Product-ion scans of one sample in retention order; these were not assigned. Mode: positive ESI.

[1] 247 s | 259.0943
#1 99.0831 ... 6
#2 101.0558 ... 5
#3 120.0792 ... 6
#4 133.1004 ... 6
#5 139.0723 ... 8
#6 149.9662 ... 8
#7 155.0729 ... 9
#8 194.0925 ... 8
#9 197.0448 ... 10
#10 199.1467 ... 6
#11 205.1979 ... 8
#12 226.1866 ... 10
#13 228.1358 ... 7
#14 228.8624 ... 11
#15 244.0820 ... 6
#16 250.1277 ... 6
#17 259.0949 ... 999

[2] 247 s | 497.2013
#1 117.0690 ... 49
#2 135.0911 ... 26
#3 221.1259 ... 22
#4 233.0751 ... 27
#5 258.0478 ... 25
#6 259.0948 ... 999
#7 260.1003 ... 105
#8 261.1103 ... 560
#9 262.1147 ... 36
#10 273.1665 ... 24
#11 317.1256 ... 30
#12 377.1500 ... 31
#13 495.2244 ... 21
#14 495.2651 ... 33
#15 497.1984 ... 247

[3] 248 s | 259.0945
#1 259.0943 ... 999

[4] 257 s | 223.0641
#1 97.0648 ... 183
#2 125.0980 ... 122
#3 127.1058 ... 127
#4 134.0931 ... 107
#5 135.0818 ... 142
#6 135.1143 ... 112
#7 152.9420 ... 172
#8 176.9840 ... 107
#9 179.1019 ... 107
#10 179.1273 ... 167
#11 191.0013 ... 183
#12 193.1258 ... 203
#13 196.9750 ... 132
#14 205.0962 ... 157
#15 209.0088 ... 390
#16 212.0804 ... 137
#17 215.0245 ... 112
#18 223.0645 ... 999

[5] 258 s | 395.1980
#1 99.0436 ... 176
#2 135.1211 ... 126
#3 163.1223 ... 101
#4 169.0747 ... 101
#5 171.1009 ... 101
#6 204.1048 ... 104
#7 217.1283 ... 142
#8 229.1292 ... 249
#9 286.2336 ... 107
#10 289.1576 ... 835
#11 289.2119 ... 113
#12 290.1608 ... 261
#13 303.0531 ... 107
#14 359.2294 ... 110
#15 388.2024 ... 104
#16 393.1937 ... 170
#17 393.2186 ... 217
#18 395.2012 ... 999

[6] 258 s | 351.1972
#1 99.0450 ... 591
#2 99.0755 ... 571
#3 123.0787 ... 510
#4 123.1151 ... 489
#5 151.0953 ... 877
#6 152.1430 ... 999
#7 183.1068 ... 632
#8 183.1253 ... 714
#9 193.1151 ... 469
#10 195.1169 ... 571
#11 208.0110 ... 571
#12 245.0638 ... 734
#13 245.1148 ... 591
#14 278.2680 ... 612
#15 283.1627 ... 612
#16 297.1752 ... 510
#17 345.2017 ... 530
#18 349.2048 ... 795

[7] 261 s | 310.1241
#1 82.9869 ... 56
#2 84.0395 ... 42
#3 100.0216 ... 360
#4 116.0175 ... 446
#5 118.0325 ... 383
#6 166.9565 ... 999
#7 184.9694 ... 105
#8 185.9729 ... 39
#9 197.9924 ... 64
#10 223.0181 ... 212
#11 247.0246 ... 39
#12 254.0631 ... 221
#13 279.0811 ... 67
#14 291.1966 ... 85
#15 293.2056 ... 41
#16 308.1191 ... 41
#17 308.2035 ... 50
#18 310.1248 ... 291

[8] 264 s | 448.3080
#1 133.0645 ... 999
#2 145.1042 ... 204
#3 179.1165 ... 169
#4 187.0775 ... 194
#5 191.9893 ... 164
#6 229.0663 ... 189
#7 233.1140 ... 179
#8 243.2012 ... 189
#9 271.2128 ... 194
#10 279.1155 ... 189
#11 297.1357 ... 204
#12 309.2679 ... 318
#13 330.1398 ... 224
#14 355.2686 ... 179
#15 365.0283 ... 209
#16 443.6580 ... 278
#17 446.2361 ... 234
#18 448.3098 ... 696

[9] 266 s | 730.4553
#1 192.1008 ... 75
#2 313.2023 ... 85
#3 353.1112 ... 69
#4 387.1851 ... 122
#5 391.1871 ... 77
#6 401.2433 ... 73
#7 479.2755 ... 120
#8 480.2805 ... 140
#9 481.3020 ... 104
#10 482.2918 ... 79
#11 539.8157 ... 77
#12 605.3132 ... 104
#13 605.3720 ... 134
#14 606.3724 ... 122
#15 621.9664 ... 75
#16 727.0181 ... 77
#17 727.3469 ... 79
#18 730.4510 ... 999

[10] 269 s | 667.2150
#1 180.1007 ... 20
#2 335.1860 ... 32
#3 337.0206 ... 20
#4 337.1049 ... 357
#5 338.1069 ... 121
#6 353.0279 ... 21
#7 353.1010 ... 999
#8 354.1027 ... 179
#9 355.1041 ... 40
#10 474.9470 ... 20

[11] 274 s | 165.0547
#1 84.0012 ... 49
#2 106.0371 ... 156
#3 118.9696 ... 79
#4 121.0271 ... 257
#5 124.0871 ... 217
#6 163.0273 ... 150
#7 165.0569 ... 999

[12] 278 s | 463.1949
#1 111.0856 ... 31
#2 125.0961 ... 25
#3 139.1164 ... 24
#4 143.0751 ... 23
#5 144.0516 ... 34
#6 169.1195 ... 32
#7 229.0848 ... 23
#8 269.1497 ... 32
#9 287.1573 ... 26
#10 347.1113 ... 106
#11 348.1135 ... 51
#12 349.1098 ... 32
#13 352.1573 ... 28
#14 402.0114 ... 31
#15 403.1830 ... 31
#16 443.2708 ... 25
#17 461.2043 ... 29
#18 463.1921 ... 999

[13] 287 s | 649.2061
#1 116.0736 ... 20
#2 139.1127 ... 24
#3 149.0572 ... 24
#4 335.0870 ... 178
#5 335.2220 ... 37
#6 336.0939 ... 22
#7 337.1051 ... 999
#8 337.2307 ... 58
#9 338.1065 ... 153
#10 339.1093 ... 35
#11 492.2021 ... 25
#12 647.3297 ... 45

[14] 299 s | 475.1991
#1 89.0678 ... 335
#2 149.0196 ... 263
#3 149.0598 ... 460
#4 161.1342 ... 269
#5 163.0738 ... 999
#6 164.0740 ... 296
#7 193.0884 ... 309
#8 208.1827 ... 296
#9 217.1002 ... 309
#10 341.2197 ... 269
#11 361.1187 ... 296
#12 415.1851 ... 348
#13 419.1452 ... 276
#14 423.8167 ... 250
#15 439.2559 ... 256
#16 452.2940 ... 250
#17 472.7567 ... 335
#18 473.3363 ... 342

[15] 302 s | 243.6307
#1 83.0490 ... 203
#2 83.0837 ... 530
#3 107.0863 ... 248
#4 110.9748 ... 274
#5 140.1454 ... 239
#6 157.1001 ... 230
#7 161.1363 ... 239
#8 166.0989 ... 265
#9 179.1729 ... 221
#10 182.9785 ... 345
#11 187.0246 ... 248
#12 194.0692 ... 283
#13 225.1255 ... 354
#14 230.1004 ... 221
#15 232.1256 ... 999
#16 233.0703 ... 203
#17 241.1297 ... 539
#18 241.9709 ... 362

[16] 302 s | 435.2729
#1 89.0581 ... 72
#2 191.0529 ... 78
#3 217.0779 ... 81
#4 231.1274 ... 67
#5 243.1837 ... 65
#6 257.8617 ... 81
#7 289.0764 ... 67
#8 291.1943 ... 65
#9 296.1161 ... 90
#10 322.2178 ... 65
#11 361.0919 ... 99
#12 386.0670 ... 85
#13 399.0623 ... 76
#14 415.3141 ... 95
#15 416.2188 ... 134
#16 424.1599 ... 67
#17 433.2626 ... 161
#18 435.2718 ... 999

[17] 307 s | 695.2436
#1 149.0988 ... 22
#2 193.1326 ... 22
#3 335.2206 ... 37
#4 337.1031 ... 238
#5 338.1030 ... 52
#6 341.1991 ... 39
#7 351.1925 ... 22
#8 355.0767 ... 22
#9 371.6674 ... 25
#10 381.1334 ... 999
#11 382.1355 ... 214
#12 383.1342 ... 35
#13 514.9890 ... 23
#14 654.1599 ... 23
#15 692.1681 ... 28
#16 693.3199 ... 27
#17 693.3797 ... 44
#18 693.4496 ... 81

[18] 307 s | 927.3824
#1 117.0727 ... 37
#2 129.0713 ... 27
#3 305.1946 ... 31
#4 365.2174 ... 37
#5 425.2375 ... 44
#6 567.2639 ... 37
#7 627.2721 ... 27
#8 687.3013 ... 42
#9 747.3099 ... 27
#10 807.3434 ... 77
#11 867.3705 ... 196
#12 868.3603 ... 44
#13 868.4079 ... 28
#14 869.3934 ... 31
#15 923.0121 ... 192
#16 923.5528 ... 47
#17 924.0298 ... 67
#18 927.3871 ... 999

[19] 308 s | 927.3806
#1 157.1090 ... 32
#2 305.1874 ... 65
#3 507.2392 ... 35
#4 567.2679 ... 44
#5 627.2852 ... 76
#6 628.2686 ... 34
#7 687.2972 ... 45
#8 688.2997 ... 43
#9 747.3151 ... 93
#10 748.3257 ... 38
#11 807.3459 ... 59
#12 808.3445 ... 45
#13 809.3410 ... 38
#14 867.3646 ... 226
#15 868.3702 ... 100
#16 923.0135 ... 251
#17 924.0120 ... 75
#18 927.3872 ... 999

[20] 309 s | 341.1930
#1 93.0715 ... 72
#2 99.0422 ... 96
#3 105.0330 ... 416
#4 150.9875 ... 80
#5 163.0742 ... 999
#6 193.0562 ... 118
#7 223.0218 ... 77
#8 234.1891 ... 72
#9 236.2010 ... 69
#10 259.1511 ... 72
#11 285.1349 ... 74
#12 311.1842 ... 80
#13 328.6560 ... 72
#14 332.6962 ... 88
#15 339.1119 ... 275
#16 339.1866 ... 99
#17 339.2442 ... 102
#18 341.1951 ... 925

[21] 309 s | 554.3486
#1 101.0450 ... 55
#2 126.0908 ... 58
#3 145.1318 ... 62
#4 155.1078 ... 57
#5 197.0178 ... 64
#6 211.0840 ... 58
#7 213.1049 ... 57
#8 221.1574 ... 57
#9 234.0037 ... 55
#10 283.1514 ... 67
#11 337.1033 ... 97
#12 337.2383 ... 58
#13 341.1870 ... 60
#14 369.2058 ... 58
#15 508.2964 ... 64
#16 519.3353 ... 76
#17 551.3223 ... 105
#18 554.3507 ... 999

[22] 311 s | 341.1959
#1 97.0680 ... 79
#2 105.0346 ... 321
#3 121.0997 ... 100
#4 129.0555 ... 69
#5 133.0676 ... 158
#6 149.1302 ... 89
#7 158.0545 ... 95
#8 161.1310 ... 67
#9 163.0762 ... 725
#10 174.0141 ... 69
#11 228.0618 ... 67
#12 269.1339 ... 193
#13 286.1793 ... 87
#14 317.1724 ... 71
#15 339.1047 ... 142
#16 339.1815 ... 63
#17 339.2531 ... 132
#18 341.1932 ... 999

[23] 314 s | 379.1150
#1 84.0815 ... 48
#2 110.1065 ... 75
#3 114.0583 ... 51
#4 121.0981 ... 48
#5 164.0816 ... 62
#6 165.9113 ... 50
#7 183.1055 ... 70
#8 197.1430 ... 48
#9 273.1349 ... 53
#10 291.7459 ... 55
#11 299.1279 ... 44
#12 320.2367 ... 58
#13 341.2274 ... 55
#14 362.2235 ... 53
#15 367.7006 ... 44
#16 377.2230 ... 92
#17 377.2577 ... 106
#18 379.1151 ... 999

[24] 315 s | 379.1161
#1 105.0328 ... 99
#2 109.0996 ... 83
#3 119.0858 ... 134
#4 131.0851 ... 102
#5 135.1091 ... 99
#6 136.1159 ... 93
#7 140.0392 ... 118
#8 149.0627 ... 115
#9 151.0629 ... 102
#10 164.0869 ... 93
#11 179.0015 ... 86
#12 200.1465 ... 96
#13 209.0710 ... 109
#14 345.2453 ... 96
#15 357.1479 ... 96
#16 359.2893 ... 140
#17 361.2411 ... 109
#18 379.1212 ... 999

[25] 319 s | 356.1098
#1 77.0377 ... 34
#2 105.0332 ... 318
#3 121.1007 ... 37
#4 124.9607 ... 22
#5 149.0281 ... 47
#6 149.0604 ... 999
#7 160.9826 ... 21
#8 197.0081 ... 24
#9 215.0210 ... 44
#10 217.0609 ... 45
#11 247.1726 ... 31
#12 267.0519 ... 54
#13 277.2603 ... 24
#14 285.0628 ... 25
#15 311.0811 ... 53
#16 337.2413 ... 20
#17 354.0903 ... 25
#18 356.1096 ... 403

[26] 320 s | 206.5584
#1 77.0343 ... 38
#2 84.9627 ... 44
#3 95.0552 ... 45
#4 105.0338 ... 999
#5 106.0344 ... 55
#6 109.0991 ... 49
#7 121.0659 ... 31
#8 125.0703 ... 38
#9 166.0997 ... 73
#10 166.1186 ... 43
#11 168.9953 ... 38
#12 179.0032 ... 87
#13 190.0020 ... 37
#14 195.0497 ... 250
#15 196.1268 ... 78
#16 197.0130 ... 211
#17 198.0171 ... 85
#18 204.0542 ... 134

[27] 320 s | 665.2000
#1 149.0621 ... 23
#2 337.0500 ... 27
#3 337.1059 ... 999
#4 338.1098 ... 227
#5 339.1158 ... 23
#6 351.0865 ... 48
#7 351.1226 ... 30
#8 353.0779 ... 208
#9 354.0847 ... 42
#10 373.2237 ... 75

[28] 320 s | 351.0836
#1 107.0883 ... 73
#2 125.0920 ... 118
#3 148.8545 ... 68
#4 149.0596 ... 999
#5 150.0596 ... 89
#6 163.0673 ... 60
#7 191.1013 ... 50
#8 203.0462 ... 89
#9 211.9844 ... 65
#10 219.0163 ... 55
#11 239.0612 ... 65
#12 282.0226 ... 125
#13 316.0050 ... 63
#14 334.2397 ... 97
#15 345.1671 ... 58
#16 349.1642 ... 110
#17 349.2072 ... 58
#18 351.0790 ... 513

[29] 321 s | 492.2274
#1 105.0331 ... 94
#2 149.0605 ... 208
#3 160.9919 ... 24
#4 179.0033 ... 60
#5 197.0139 ... 70
#6 215.0222 ... 80
#7 285.0674 ... 27
#8 334.0976 ... 999
#9 335.0990 ... 102
#10 335.1682 ... 25
#11 336.0942 ... 26
#12 371.0825 ... 57
#13 389.0919 ... 33
#14 475.1060 ... 106

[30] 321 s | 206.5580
#1 77.0354 ... 71
#2 95.0525 ... 77
#3 105.0335 ... 999
#4 106.0372 ... 103
#5 142.0016 ... 48
#6 145.0610 ... 57
#7 148.0797 ... 52
#8 148.0929 ... 57
#9 150.9898 ... 80
#10 151.9865 ... 63
#11 160.9921 ... 44
#12 179.0027 ... 216
#13 185.0450 ... 46
#14 187.1173 ... 103
#15 195.0456 ... 170
#16 196.1257 ... 50
#17 197.0124 ... 408
#18 198.0117 ... 48

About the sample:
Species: Homo sapiens
Instrument: maXis
Sample: material: feces
Study: Danone fermentation study
